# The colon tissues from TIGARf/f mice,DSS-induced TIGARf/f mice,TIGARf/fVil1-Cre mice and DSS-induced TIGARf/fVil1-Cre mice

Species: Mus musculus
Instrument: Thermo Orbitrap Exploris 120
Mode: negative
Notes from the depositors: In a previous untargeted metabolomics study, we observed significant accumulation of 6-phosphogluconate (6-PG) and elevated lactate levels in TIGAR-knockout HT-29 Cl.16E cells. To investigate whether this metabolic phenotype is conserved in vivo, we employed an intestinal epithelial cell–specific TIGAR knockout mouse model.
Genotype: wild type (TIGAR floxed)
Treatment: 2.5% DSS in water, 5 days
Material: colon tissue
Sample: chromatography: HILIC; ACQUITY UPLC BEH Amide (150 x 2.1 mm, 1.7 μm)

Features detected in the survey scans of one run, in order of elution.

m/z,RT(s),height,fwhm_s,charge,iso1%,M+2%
462.2046,50,1.9e5,1,-,-,-
465.3400,50,1.3e5,2,-,-,-
119.0502,50,2.8e5,1,-,-,-
269.0454,50,2.0e5,1,-,-,-
184.9843,50,1.8e5,1,-,-,-
534.2624,50,2.8e5,2,1,30,-
320.0360,50,2.4e5,2,-,-,-
295.8386,50,2.2e5,2,-,-,-
377.9919,50,1.9e5,2,-,-,-
503.2290,50,1.8e5,2,-,-,-
197.0204,50,6.5e5,2,-,-,-
245.0125,50,4.5e5,2,-,-,-
355.1909,50,4.4e5,2,1,26,-
661.4391,51,1.0e6,2,1,46,14
377.0696,51,7.4e5,2,1,18,-
118.9808,51,2.3e5,2,-,-,-
438.1013,51,1.6e5,1,-,-,-
403.2127,51,1.4e5,1,-,-,-
365.2358,51,1.7e5,1,-,-,-
365.0331,51,4.0e5,3,-,-,-
335.0231,51,3.1e5,2,-,-,-
375.1814,52,1.0e6,2,1,16,-
187.0070,52,8.0e5,1,-,-,-
378.1560,52,5.2e5,2,-,-,-
212.0022,52,2.2e5,3,-,-,-
419.2081,52,2.2e5,1,-,-,-
457.1848,52,1.6e5,1,-,-,-
79.9573,52,7.3e5,2,-,-,-
137.9668,52,2.0e5,1,-,-,-
254.9945,52,1.9e5,1,-,-,-
257.9689,52,9.9e5,1,-,-,-
279.1635,52,7.8e5,2,-,-,-
173.9907,52,4.8e5,2,-,-,-
323.1899,52,3.9e5,2,-,-,-
394.1514,52,2.0e5,2,-,-,-
558.2599,52,1.0e6,2,1,28,-
637.2887,52,8.1e5,1,1,29,-
429.1535,52,5.4e5,2,-,-,-
391.1764,52,5.2e5,2,-,-,-
571.2591,52,4.3e5,1,-,-,-
461.1280,52,2.9e5,1,-,-,-
573.2082,52,2.8e5,1,-,-,-
653.2623,52,2.8e5,1,-,-,-
323.1067,52,2.6e5,2,-,-,-
457.2508,52,2.5e5,2,-,-,-
511.1564,52,2.5e5,2,-,-,-
479.3201,52,2.4e5,1,-,-,-
79.9561,52,2.3e5,1,-,-,-
96.9585,52,2.3e5,2,-,-,-
643.2380,52,1.8e5,2,-,-,-
719.2917,52,1.5e5,2,-,-,-
531.2411,52,1.5e5,2,-,-,-
485.0683,52,1.4e5,2,-,-,-
553.2848,53,4.7e5,1,-,-,-
641.0902,53,4.6e5,2,1,42,-
477.3037,53,4.4e5,2,1,43,-
851.2026,53,2.9e5,1,-,-,-
854.1768,53,2.7e5,1,-,-,-
937.5799,53,2.5e5,1,-,-,-
96.9605,53,2.4e5,2,-,-,-
839.1207,53,2.2e5,1,-,-,-
290.1398,53,2.0e5,4,-,-,-
363.0174,53,1.1e6,2,1,17,-
915.5988,53,8.4e5,2,1,67,27
550.2817,53,4.0e5,2,-,-,-
677.4026,53,3.3e5,2,1,34,-
790.1647,53,2.6e5,1,-,-,-
629.3103,53,2.5e5,1,-,-,-
363.1239,53,2.2e5,2,-,-,-
366.0988,53,2.2e5,1,-,-,-
285.1345,53,2.0e5,2,-,-,-
683.1011,53,2.0e5,3,-,-,-
435.1025,53,1.9e5,1,-,-,-
225.9511,53,1.3e5,2,-,-,-
224.0216,53,6.5e5,2,-,-,-
395.2435,53,5.8e5,3,-,-,-
723.1779,53,5.3e5,1,-,-,-
239.8867,53,3.9e5,2,-,-,-
787.1912,53,2.9e5,1,-,-,-
337.0389,53,2.4e5,3,-,-,-
241.8823,53,1.5e5,1,-,-,-
149.0096,53,1.5e5,1,-,-,-
232.8591,54,9.1e5,1,-,-,-
178.8804,54,7.5e5,2,-,-,-
659.1652,54,7.2e5,1,-,-,-
711.2878,54,3.9e5,1,-,-,-
722.1386,54,3.7e5,1,-,-,-
367.2154,54,3.6e5,1,-,-,-
646.3469,54,3.4e5,1,-,-,-
662.1405,54,2.9e5,1,-,-,-
180.8787,54,2.8e5,2,-,-,-
346.1767,54,2.7e5,1,-,-,-
461.2736,54,2.3e5,2,-,-,-
190.8838,54,1.7e5,2,-,-,-
595.1538,54,8.1e5,1,-,-,-
547.1359,54,2.8e5,1,-,-,-
558.9652,54,2.0e5,1,-,-,-
562.9598,54,1.6e5,1,-,-,-
192.8836,54,1.6e5,2,-,-,-
275.0232,54,1.5e5,1,-,-,-
496.9724,54,5.8e5,1,-,-,-
498.9696,54,5.1e5,1,-,-,-
438.9482,54,5.0e5,1,-,-,-
580.3390,54,4.7e5,1,-,-,-
532.9306,54,4.4e5,1,-,-,-
91.0221,54,4.3e5,2,-,-,-
530.9337,54,4.2e5,1,-,-,-
435.2030,54,4.0e5,2,-,-,-
678.2964,54,3.8e5,1,-,-,-
546.9466,54,3.6e5,1,-,-,-
512.9855,54,3.5e5,1,-,-,-
510.9885,54,3.3e5,1,-,-,-
486.9253,54,3.2e5,1,-,-,-
440.9464,54,3.1e5,1,-,-,-
544.9494,54,3.1e5,1,-,-,-
698.2863,54,3.1e5,1,-,-,-
484.9283,54,2.9e5,1,-,-,-
468.9159,54,2.6e5,1,-,-,-
452.9640,54,2.6e5,1,-,-,-
534.9274,54,2.6e5,1,-,-,-
494.9761,54,2.6e5,1,-,-,-
504.8733,54,2.6e5,1,-,-,-
313.0786,54,2.5e5,2,-,-,-
450.9668,54,2.4e5,1,-,-,-
525.0039,54,2.0e5,1,-,-,-
515.9600,54,1.9e5,1,-,-,-
569.4363,54,1.8e5,1,-,-,-
583.8827,54,1.8e5,1,-,-,-
513.9640,54,1.7e5,1,-,-,-
563.9374,54,1.7e5,1,-,-,-
488.9225,54,1.6e5,1,-,-,-
514.9824,54,1.6e5,1,-,-,-
477.0269,54,1.6e5,1,-,-,-
554.3367,54,1.6e5,1,-,-,-
341.1949,54,1.3e5,5,-,-,-
531.1411,54,8.0e5,2,1,24,-
422.9353,54,7.9e5,1,-,-,-
424.9327,54,7.7e5,1,-,-,-
458.8937,54,6.8e5,1,3,57,-
456.8969,54,6.8e5,1,-,-,-
475.3097,54,6.7e5,2,1,40,-
408.9201,54,6.7e5,1,-,-,-
472.9097,54,5.9e5,1,-,-,-
484.9540,54,5.8e5,1,-,-,-
482.9569,54,5.6e5,1,-,-,-
444.8783,54,5.4e5,1,-,-,-
436.9512,54,5.4e5,1,-,-,-
470.9128,54,4.7e5,1,-,-,-
460.8908,54,4.6e5,1,-,-,-
535.9061,54,4.1e5,2,-,-,-
518.9146,54,3.9e5,1,-,-,-
426.9298,54,3.8e5,1,-,-,-
412.9144,54,3.5e5,1,-,-,-
474.9069,54,3.5e5,1,-,-,-
516.9179,54,3.4e5,1,-,-,-
521.8898,54,3.3e5,1,-,-,-
533.9087,54,3.2e5,1,-,-,-
463.0114,54,3.2e5,1,-,-,-
470.9372,54,3.2e5,1,-,-,-
549.9218,54,3.2e5,1,-,-,-
454.8997,54,2.9e5,1,-,-,-
501.9440,54,2.9e5,1,-,-,-
499.9474,54,2.8e5,1,-,-,-
487.9288,54,2.7e5,2,-,-,-
434.9807,54,2.7e5,1,-,-,-
537.9026,54,2.6e5,1,-,-,-
434.9539,54,2.6e5,1,-,-,-
492.8549,54,2.6e5,1,-,-,-
450.9924,54,2.5e5,1,-,-,-
547.9253,54,2.5e5,1,-,-,-
500.9670,54,2.4e5,1,-,-,-
388.9743,54,2.3e5,1,-,-,-
551.9185,54,2.1e5,1,-,-,-
307.1223,54,2.0e5,2,-,-,-
224.0279,54,1.9e5,2,-,-,-
571.8637,54,1.9e5,1,-,-,-
569.8666,54,1.7e5,1,-,-,-
545.2970,55,1.0e6,1,1,45,-
407.2474,55,7.6e5,1,-,-,-
410.9168,55,7.0e5,1,-,-,-
442.8810,55,5.9e5,1,-,-,-
394.9040,55,5.1e5,1,-,-,-
396.9017,55,4.3e5,1,-,-,-
233.1034,55,4.2e5,1,-,-,-
473.9134,55,3.4e5,1,-,-,-
446.8752,55,3.3e5,1,-,-,-
519.8925,55,3.2e5,1,-,-,-
761.4136,55,3.1e5,1,-,-,-
203.0020,55,3.0e5,1,-,-,-
485.9313,55,3.0e5,1,-,-,-
428.8649,55,2.6e5,1,-,-,-
374.9592,55,2.6e5,1,-,-,-
338.2247,55,2.3e5,1,-,-,-
507.8741,55,2.0e5,1,-,-,-
337.2174,55,1.9e5,1,-,-,-
210.9497,55,1.7e5,1,-,-,-
596.3337,55,1.5e5,1,-,-,-
459.2781,55,9.3e5,1,-,-,-
159.0851,55,7.8e5,2,-,-,-
239.0597,55,7.6e5,3,-,-,-
577.2334,55,7.2e5,2,1,53,-
705.3168,55,6.2e5,1,1,63,-
159.0818,55,4.5e5,1,-,-,-
154.0147,55,3.2e5,2,-,-,-
162.9824,55,7.5e5,2,-,-,-
431.2471,55,6.9e5,1,-,-,-
708.2904,55,6.3e5,1,-,-,-
179.1078,55,5.8e5,2,-,-,-
406.0208,55,4.4e5,2,-,-,-
424.2107,55,3.9e5,2,-,-,-
343.0251,56,1.1e6,2,-,-,-
163.1089,56,8.9e5,2,-,-,-
84.8089,56,7.4e5,1,-,-,-
98.6122,56,5.6e5,1,-,-,-
449.2028,56,5.4e5,1,-,-,-
376.2344,56,5.3e5,1,-,-,-
787.3769,56,4.8e5,2,-,-,-
457.2625,56,4.5e5,1,-,-,-
371.2223,56,2.7e5,3,-,-,-
393.2490,56,9.3e5,2,-,-,-
110.8131,56,7.6e5,2,-,-,-
483.2194,56,7.3e5,2,-,-,-
119.9938,56,7.2e5,2,-,-,-
465.2294,56,6.6e5,2,-,-,-
486.2522,56,6.5e5,2,-,-,-
165.0409,56,5.0e5,2,-,-,-
289.1808,56,4.9e5,2,-,-,-
567.2857,56,4.0e5,1,-,-,-
369.2052,56,3.6e5,3,-,-,-
84.0091,56,3.3e5,5,-,-,-
168.0315,56,8.6e5,1,-,-,-
203.0740,56,3.6e5,2,-,-,-
543.1723,56,2.9e5,2,-,-,-
655.4217,56,1.1e6,2,1,53,-
457.1879,56,1.0e6,1,1,32,-
93.0206,56,2.3e5,45,-,-,-
519.2452,57,9.0e5,1,1,44,-
402.2318,57,7.5e5,1,-,-,-
353.2145,57,6.9e5,4,-,-,-
495.1725,57,5.8e5,1,-,-,-
219.1753,57,5.7e5,2,-,-,-
313.0784,57,5.0e5,1,-,-,-
834.5061,57,4.4e5,1,-,-,-
335.1535,57,4.0e5,1,-,-,-
297.0475,57,3.2e5,3,-,-,-
164.8999,57,2.6e5,1,-,-,-
283.1705,57,8.4e5,1,-,-,-
91.0221,57,8.1e5,1,-,-,-
117.9287,57,7.3e5,33,-,-,-
279.1271,57,4.6e5,1,-,-,-
827.1828,57,4.3e5,1,-,-,-
162.9029,57,3.9e5,1,-,-,-
555.2217,57,3.6e5,1,-,-,-
784.4908,57,2.7e5,1,-,-,-
469.2833,57,8.6e5,2,-,-,-
124.9993,57,5.3e5,1,-,-,-
495.3800,57,5.2e5,10,-,-,-
475.2610,57,4.5e5,1,-,-,-
216.8804,57,3.8e5,9,-,-,-
790.5380,57,3.3e5,1,-,-,-
190.8593,57,2.8e5,1,-,-,-
266.1397,57,1.8e5,1,-,-,-
424.1772,57,9.6e5,2,-,-,-
255.0207,57,6.0e5,1,-,-,-
457.2265,57,5.7e5,2,-,-,-
277.1659,57,4.4e5,1,-,-,-
235.1704,57,4.0e5,1,-,-,-
167.1441,57,3.5e5,1,-,-,-
431.2599,57,3.1e5,1,-,-,-
760.4902,57,3.0e5,1,-,-,-
218.8764,57,2.7e5,1,-,-,-
154.0635,57,2.2e5,1,-,-,-
580.3395,58,7.2e5,2,1,46,-
242.1760,58,6.7e5,2,-,-,-
415.2304,58,4.3e5,1,-,-,-
157.1234,58,3.3e5,7,-,-,-
481.2990,58,1.1e6,2,-,-,-
738.5079,58,7.2e5,2,-,-,-
417.2497,58,6.3e5,1,-,-,-
596.3339,58,6.2e5,1,-,-,-
225.1108,58,3.9e5,4,-,-,-
439.1093,58,3.7e5,2,-,-,-
75.2907,58,3.1e5,2,-,-,-
204.9812,58,2.3e5,3,-,-,-
285.1341,58,9.6e5,2,-,-,-
557.4058,58,8.7e5,2,-,-,-
700.4365,58,8.0e5,1,-,-,-
239.0597,58,6.8e5,2,-,-,-
418.1050,58,6.5e5,2,-,-,-
234.1499,58,5.3e5,2,-,-,-
607.5019,58,3.8e5,3,-,-,-
171.8853,58,3.5e5,9,-,-,-
443.1358,58,3.2e5,2,-,-,-
740.5198,58,2.6e5,2,-,-,-
81.2967,58,2.6e5,2,-,-,-
141.0132,58,2.5e5,2,-,-,-
166.9937,58,2.1e5,4,-,-,-
217.0720,59,1.1e6,2,-,-,-
526.2809,59,7.2e5,2,-,-,-
91.0302,59,4.9e5,2,-,-,-
305.1589,59,4.8e5,2,-,-,-
908.4069,59,4.5e5,2,-,-,-
563.3061,59,4.5e5,2,-,-,-
263.1652,59,4.4e5,2,-,-,-
410.2211,59,4.3e5,2,-,-,-
445.2804,59,3.9e5,2,-,-,-
379.1430,59,3.8e5,2,-,-,-
247.8924,59,3.3e5,4,-,-,-
500.1083,59,3.1e5,2,-,-,-
483.3140,59,2.8e5,3,-,-,-
219.9775,59,2.5e5,9,-,-,-
194.0822,59,2.2e5,4,-,-,-
188.0023,59,1.1e6,2,-,-,-
489.1899,59,8.6e5,2,-,-,-
183.0128,59,7.4e5,4,-,-,-
401.0899,59,6.3e5,3,-,-,-
223.1339,59,5.8e5,1,-,-,-
423.1611,59,5.1e5,2,-,-,-
513.3098,59,5.1e5,1,-,-,-
302.1884,59,3.3e5,1,-,-,-
217.8783,59,3.1e5,5,-,-,-
571.1933,59,2.9e5,2,-,-,-
383.1423,59,2.9e5,3,-,-,-
248.1655,59,8.6e5,2,-,-,-
134.8946,59,4.6e5,8,-,-,-
257.1395,59,2.5e5,8,-,-,-
273.1345,59,2.4e5,4,-,-,-
136.9993,59,3.8e5,1,-,-,-
197.1184,59,3.2e5,1,-,-,-
237.1497,59,2.7e5,2,-,-,-
118.9269,59,2.7e5,11,-,-,-
180.0666,59,2.5e5,1,-,-,-
179.1078,59,2.2e5,1,-,-,-
209.1547,60,9.9e5,5,-,-,-
475.1745,60,7.4e5,3,1,30,-
716.3647,60,7.1e5,1,-,-,-
259.1189,60,4.5e5,1,-,-,-
475.3269,60,3.9e5,1,-,-,-
409.1449,60,3.7e5,2,-,-,-
376.1861,60,3.7e5,1,-,-,-
413.2458,60,3.5e5,1,-,-,-
420.2750,60,3.3e5,1,-,-,-
167.8776,60,2.5e5,11,-,-,-
481.1232,60,2.5e5,3,-,-,-
699.3497,60,2.1e5,1,-,-,-
275.0232,60,2.0e5,1,-,-,-
167.0098,60,2.0e5,4,-,-,-
491.1488,60,1.6e5,2,-,-,-
193.0870,60,1.5e5,2,-,-,-
196.9943,60,1.5e5,7,-,-,-
340.2351,60,1.4e5,1,-,-,-
209.9490,60,1.0e6,14,-,-,-
244.8971,60,4.3e5,10,-,-,-
403.1944,60,4.1e5,2,-,-,-
177.0920,60,3.9e5,1,-,-,-
645.3268,60,3.8e5,2,-,-,-
198.9042,60,3.6e5,10,-,-,-
557.1778,60,3.0e5,1,-,-,-
349.2048,60,2.6e5,2,-,-,-
191.1078,60,2.3e5,1,-,-,-
412.1198,60,2.1e5,1,-,-,-
254.9609,60,1.4e5,5,-,-,-
166.0509,60,6.9e5,2,-,-,-
337.1846,60,4.0e5,7,-,-,-
413.1405,60,3.9e5,1,-,-,-
441.1580,60,3.1e5,1,-,-,-
94.9807,60,2.4e5,7,-,-,-
212.0751,60,1.6e5,7,-,-,-
179.0713,61,7.1e5,2,-,-,-
160.9566,61,6.4e5,1,-,-,-
440.1594,61,4.9e5,1,-,-,-
162.9536,61,4.1e5,1,-,-,-
351.0176,61,3.2e5,1,-,-,-
669.2783,61,2.9e5,2,1,57,-
223.0724,61,2.4e5,8,-,-,-
386.3273,61,2.0e5,1,-,-,-
224.0564,61,1.8e5,7,-,-,-
211.9467,61,1.7e5,7,-,-,-
490.1931,61,1.5e5,2,-,-,-
557.2015,61,4.4e5,2,1,51,51
412.3426,61,3.9e5,2,-,-,-
213.9637,61,3.4e5,2,-,-,-
384.3115,61,3.2e5,1,-,-,-
642.2259,61,2.4e5,1,-,-,-
524.3224,61,1.8e5,1,-,-,-
260.0598,61,1.6e5,4,-,-,-
163.0765,61,1.5e5,1,-,-,-
382.1300,61,4.7e5,3,-,-,-
382.2955,61,3.2e5,1,-,-,-
461.1587,61,2.6e5,3,1,28,-
557.3364,61,2.3e5,1,-,-,-
444.3112,61,2.2e5,1,-,-,-
102.9859,61,2.1e5,1,-,-,-
111.0200,61,2.1e5,2,-,-,-
169.0870,61,2.0e5,2,-,-,-
322.2387,61,1.6e5,1,-,-,-
543.1619,61,1.3e5,2,-,-,-
155.0714,61,2.1e5,2,-,-,-
304.2282,61,2.1e5,2,-,-,-
428.3376,61,1.8e5,3,-,-,-
